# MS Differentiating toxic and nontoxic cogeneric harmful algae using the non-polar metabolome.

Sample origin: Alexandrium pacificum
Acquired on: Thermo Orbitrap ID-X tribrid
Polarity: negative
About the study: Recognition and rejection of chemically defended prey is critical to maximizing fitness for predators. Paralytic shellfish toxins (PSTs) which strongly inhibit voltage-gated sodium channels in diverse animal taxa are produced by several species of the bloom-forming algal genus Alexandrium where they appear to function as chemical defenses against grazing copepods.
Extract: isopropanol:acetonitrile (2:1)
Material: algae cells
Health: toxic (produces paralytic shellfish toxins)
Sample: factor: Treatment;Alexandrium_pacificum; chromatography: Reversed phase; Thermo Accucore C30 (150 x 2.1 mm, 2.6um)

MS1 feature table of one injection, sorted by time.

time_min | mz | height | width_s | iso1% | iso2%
2.09 | 418.273 | 1.9e5 | 3 | - | -
2.09 | 562.359 | 1.8e5 | 3 | - | -
2.09 | 507.370 | 1.6e5 | 13 | - | -
2.09 | 339.254 | 1.1e5 | 6 | - | -
2.09 | 410.236 | 1.0e5 | 2 | - | -
2.10 | 469.285 | 5.4e5 | 4 | - | -
2.10 | 538.316 | 4.5e5 | 6 | - | -
2.10 | 670.417 | 3.0e5 | 4 | 33 | -
2.10 | 790.511 | 2.9e5 | 4 | 60 | -
2.10 | 665.325 | 2.7e5 | 4 | 37 | -
2.10 | 156.981 | 2.2e5 | 6 | - | -
2.10 | 401.235 | 2.0e5 | 3 | - | -
2.10 | 523.259 | 1.9e5 | 5 | - | -
2.10 | 865.463 | 1.7e5 | 6 | - | -
2.10 | 413.270 | 1.6e5 | 7 | - | -
2.10 | 419.295 | 1.4e5 | 3 | - | -
2.10 | 308.998 | 1.1e5 | 5 | - | -
2.10 | 625.343 | 1.1e5 | 5 | - | -
2.10 | 414.331 | 1.1e5 | 10 | - | -
2.11 | 481.354 | 3.3e5 | 12 | 28 | -
2.11 | 381.247 | 2.6e5 | 7 | 40 | -
2.11 | 610.473 | 2.4e5 | 3 | - | -
2.11 | 499.365 | 2.1e5 | 9 | 40 | -
2.11 | 515.339 | 1.4e5 | 3 | - | -
2.11 | 399.348 | 1.2e5 | 8 | - | -
2.11 | 651.448 | 1.2e5 | 9 | - | -
2.11 | 159.975 | 5.0e5 | 8 | - | -
2.11 | 489.278 | 4.9e5 | 3 | 25 | -
2.11 | 513.311 | 3.8e5 | 3 | - | -
2.11 | 875.560 | 3.0e5 | 3 | 44 | -
2.11 | 699.195 | 2.8e5 | 6 | 50 | -
2.11 | 569.405 | 2.1e5 | 13 | - | -
2.11 | 401.254 | 2.0e5 | 5 | - | -
2.11 | 701.373 | 1.6e5 | 6 | - | -
2.11 | 669.458 | 1.6e5 | 7 | - | -
2.11 | 160.974 | 1.5e5 | 7 | - | -
2.11 | 701.394 | 1.3e5 | 3 | - | -
2.11 | 773.414 | 1.2e5 | 8 | - | -
2.11 | 735.334 | 1.2e5 | 6 | - | -
2.11 | 667.442 | 1.1e5 | 12 | - | -
2.11 | 707.161 | 1.0e5 | 2 | - | -
2.11 | 541.270 | 1.0e5 | 3 | - | -
2.12 | 684.433 | 5.9e5 | 4 | 45 | -
2.12 | 710.505 | 5.2e5 | 3 | - | -
2.12 | 501.287 | 4.9e5 | 3 | 34 | -
2.12 | 987.515 | 4.7e5 | 4 | 55 | -
2.12 | 423.348 | 4.5e5 | 11 | - | -
2.12 | 859.452 | 3.9e5 | 5 | 63 | 19
2.12 | 341.269 | 3.9e5 | 6 | 16 | -
2.12 | 495.370 | 3.5e5 | 11 | - | -
2.12 | 597.437 | 3.1e5 | 7 | - | -
2.12 | 439.286 | 3.1e5 | 6 | 35 | -
2.12 | 595.421 | 2.8e5 | 7 | 52 | -
2.12 | 457.333 | 2.6e5 | 3 | - | -
2.12 | 555.390 | 2.5e5 | 7 | - | -
2.12 | 565.410 | 2.3e5 | 6 | - | -
2.12 | 737.350 | 2.3e5 | 4 | 47 | -
2.12 | 399.312 | 2.3e5 | 6 | - | -
2.12 | 557.336 | 2.2e5 | 3 | - | -
2.12 | 587.322 | 2.2e5 | 5 | - | -
2.12 | 701.479 | 2.2e5 | 3 | - | -
2.12 | 761.461 | 2.1e5 | 4 | - | -
2.12 | 471.370 | 2.1e5 | 7 | - | -
2.12 | 323.259 | 2.1e5 | 5 | - | -
2.12 | 427.307 | 2.0e5 | 6 | - | -
2.12 | 601.362 | 1.9e5 | 3 | - | -
2.12 | 787.410 | 1.8e5 | 6 | - | -
2.12 | 772.501 | 1.8e5 | 2 | - | -
2.12 | 537.275 | 1.7e5 | 3 | - | -
2.12 | 541.376 | 1.7e5 | 6 | - | -
2.12 | 510.389 | 1.6e5 | 7 | - | -
2.12 | 597.400 | 1.5e5 | 6 | - | -
2.12 | 599.416 | 1.5e5 | 11 | - | -
2.12 | 755.494 | 1.4e5 | 6 | - | -
2.12 | 367.231 | 1.3e5 | 5 | - | -
2.12 | 568.430 | 1.3e5 | 9 | - | -
2.12 | 415.270 | 1.3e5 | 3 | - | -
2.12 | 493.354 | 1.2e5 | 3 | - | -
2.12 | 707.347 | 1.2e5 | 4 | - | -
2.12 | 609.400 | 1.2e5 | 3 | - | -
2.12 | 341.212 | 1.2e5 | 3 | - | -
2.12 | 521.386 | 1.1e5 | 13 | - | -
2.12 | 697.396 | 1.1e5 | 15 | - | -
2.12 | 846.476 | 1.1e5 | 5 | - | -
2.12 | 645.388 | 1.1e5 | 4 | - | -
2.12 | 285.207 | 1.1e5 | 3 | - | -
2.12 | 844.458 | 1.1e5 | 6 | - | -
2.12 | 539.320 | 1.1e5 | 6 | - | -
2.12 | 665.463 | 1.1e5 | 8 | - | -
2.12 | 719.140 | 1.1e5 | 4 | - | -
2.12 | 685.398 | 1.1e5 | 4 | - | -
2.12 | 531.319 | 1.0e5 | 3 | - | -
2.12 | 651.484 | 1.0e5 | 6 | - | -
2.13 | 511.401 | 6.4e5 | 6 | 33 | -
2.13 | 483.370 | 6.0e5 | 13 | - | -
2.13 | 662.346 | 4.9e5 | 4 | 33 | -
2.13 | 753.404 | 4.8e5 | 5 | - | -
2.13 | 729.404 | 4.1e5 | 5 | 42 | -
2.13 | 465.359 | 4.0e5 | 5 | 28 | -
2.13 | 553.412 | 3.6e5 | 6 | 33 | -
2.13 | 497.386 | 3.6e5 | 12 | 33 | -
2.13 | 523.402 | 3.6e5 | 7 | 42 | -
2.13 | 854.543 | 3.1e5 | 4 | 71 | -
2.13 | 735.409 | 3.0e5 | 3 | 46 | -
2.13 | 401.270 | 2.6e5 | 3 | - | -
2.13 | 467.338 | 2.6e5 | 23 | - | -
2.13 | 485.386 | 2.5e5 | 5 | - | -
2.13 | 583.421 | 2.5e5 | 9 | 41 | -
2.13 | 623.452 | 2.4e5 | 4 | - | -
2.13 | 1005.507 | 2.4e5 | 6 | 79 | -
2.13 | 421.333 | 2.3e5 | 4 | - | -
2.13 | 541.412 | 2.3e5 | 12 | 38 | -
2.13 | 173.435 | 2.2e5 | 24 | - | -
2.13 | 727.389 | 2.1e5 | 6 | - | -
2.13 | 421.275 | 2.1e5 | 5 | - | -
2.13 | 609.437 | 2.0e5 | 6 | - | -
2.13 | 551.397 | 2.0e5 | 7 | - | -
2.13 | 791.426 | 2.0e5 | 4 | - | -
2.13 | 325.184 | 1.8e5 | 4 | - | -
2.13 | 455.338 | 1.8e5 | 6 | - | -
2.13 | 639.447 | 1.8e5 | 9 | - | -
2.13 | 485.349 | 1.6e5 | 4 | - | -
2.13 | 474.272 | 1.4e5 | 5 | - | -
2.13 | 741.381 | 1.4e5 | 17 | - | -
2.13 | 515.302 | 1.2e5 | 4 | - | -
2.13 | 613.432 | 1.1e5 | 18 | - | -
2.13 | 623.416 | 1.1e5 | 11 | - | -
2.13 | 627.447 | 1.0e5 | 9 | - | -
2.14 | 475.268 | 4.8e5 | 3 | 31 | -
2.14 | 639.388 | 3.7e5 | 4 | - | -
2.14 | 703.388 | 3.5e5 | 5 | - | -
2.14 | 511.365 | 2.4e5 | 18 | - | -
2.14 | 429.286 | 2.2e5 | 3 | - | -
2.14 | 413.364 | 1.9e5 | 6 | - | -
2.14 | 453.334 | 1.9e5 | 2 | - | -
2.14 | 537.381 | 1.9e5 | 7 | - | -
2.14 | 611.416 | 1.7e5 | 18 | - | -
2.14 | 676.916 | 1.7e5 | 6 | - | -
2.14 | 769.399 | 1.6e5 | 7 | - | -
2.14 | 567.390 | 1.6e5 | 9 | - | -
2.14 | 667.479 | 1.5e5 | 16 | - | -
2.14 | 513.381 | 1.5e5 | 11 | - | -
2.14 | 549.275 | 1.4e5 | 5 | - | -
2.14 | 535.402 | 1.1e5 | 9 | - | -
2.14 | 761.425 | 1.1e5 | 2 | - | -
2.14 | 575.322 | 1.1e5 | 4 | - | -
2.15 | 854.491 | 5.0e5 | 3 | 60 | -
2.15 | 168.836 | 5.0e5 | 5 | - | -
2.15 | 509.386 | 4.6e5 | 13 | - | -
2.15 | 539.397 | 4.1e5 | 7 | 39 | -
2.15 | 451.343 | 3.9e5 | 4 | - | -
2.15 | 501.267 | 3.6e5 | 4 | 32 | -
2.15 | 723.417 | 3.6e5 | 3 | - | -
2.15 | 852.477 | 3.5e5 | 3 | - | -
2.15 | 868.459 | 3.0e5 | 4 | 79 | -
2.15 | 787.477 | 2.6e5 | 3 | 47 | -
2.15 | 753.411 | 2.6e5 | 3 | - | -
2.15 | 579.426 | 2.3e5 | 6 | - | -
2.15 | 581.405 | 2.1e5 | 15 | - | -
2.15 | 466.131 | 2.0e5 | 3 | - | -
2.15 | 159.979 | 1.9e5 | 7 | - | -
2.15 | 833.461 | 1.9e5 | 4 | - | -
2.15 | 713.389 | 1.9e5 | 3 | - | -
2.15 | 527.396 | 1.8e5 | 11 | - | -
2.15 | 966.541 | 1.8e5 | 10 | 59 | -
2.15 | 625.432 | 1.5e5 | 8 | - | -
2.15 | 465.305 | 1.4e5 | 2 | - | -
2.15 | 529.318 | 1.4e5 | 7 | - | -
2.15 | 536.361 | 1.4e5 | 3 | - | -
2.15 | 499.401 | 1.4e5 | 10 | - | -
2.15 | 496.373 | 1.4e5 | 5 | - | -
2.15 | 1305.710 | 1.3e5 | 3 | - | -
2.15 | 335.226 | 1.3e5 | 5 | - | -
2.15 | 679.479 | 1.2e5 | 11 | - | -
2.15 | 681.458 | 1.2e5 | 12 | - | -
2.15 | 621.437 | 1.2e5 | 8 | - | -
2.15 | 689.393 | 1.1e5 | 3 | - | -
2.15 | 483.406 | 1.1e5 | 3 | - | -
2.15 | 649.468 | 1.1e5 | 4 | - | -
2.16 | 525.381 | 4.2e5 | 6 | 30 | -
2.16 | 564.344 | 2.7e5 | 3 | - | -
2.16 | 863.447 | 2.6e5 | 4 | 32 | -
2.16 | 521.280 | 2.5e5 | 3 | - | -
2.16 | 754.407 | 2.4e5 | 6 | - | -
2.16 | 653.463 | 2.1e5 | 7 | - | -
2.16 | 382.304 | 2.0e5 | 7 | - | -
2.16 | 558.192 | 1.8e5 | 3 | - | -
2.16 | 903.440 | 1.6e5 | 3 | - | -
2.16 | 637.432 | 1.5e5 | 11 | - | -
2.16 | 709.490 | 1.4e5 | 4 | - | -
2.16 | 424.351 | 1.4e5 | 12 | - | -
2.16 | 891.515 | 1.3e5 | 7 | - | -
2.16 | 563.395 | 1.2e5 | 5 | - | -
2.16 | 497.422 | 1.2e5 | 4 | - | -
2.16 | 699.357 | 1.2e5 | 6 | - | -
2.17 | 705.404 | 4.1e5 | 6 | 37 | -
2.17 | 441.359 | 3.6e5 | 7 | 39 | -
2.17 | 862.471 | 3.3e5 | 4 | - | -
2.17 | 791.397 | 3.2e5 | 4 | - | -
2.17 | 505.354 | 3.0e5 | 4 | - | -
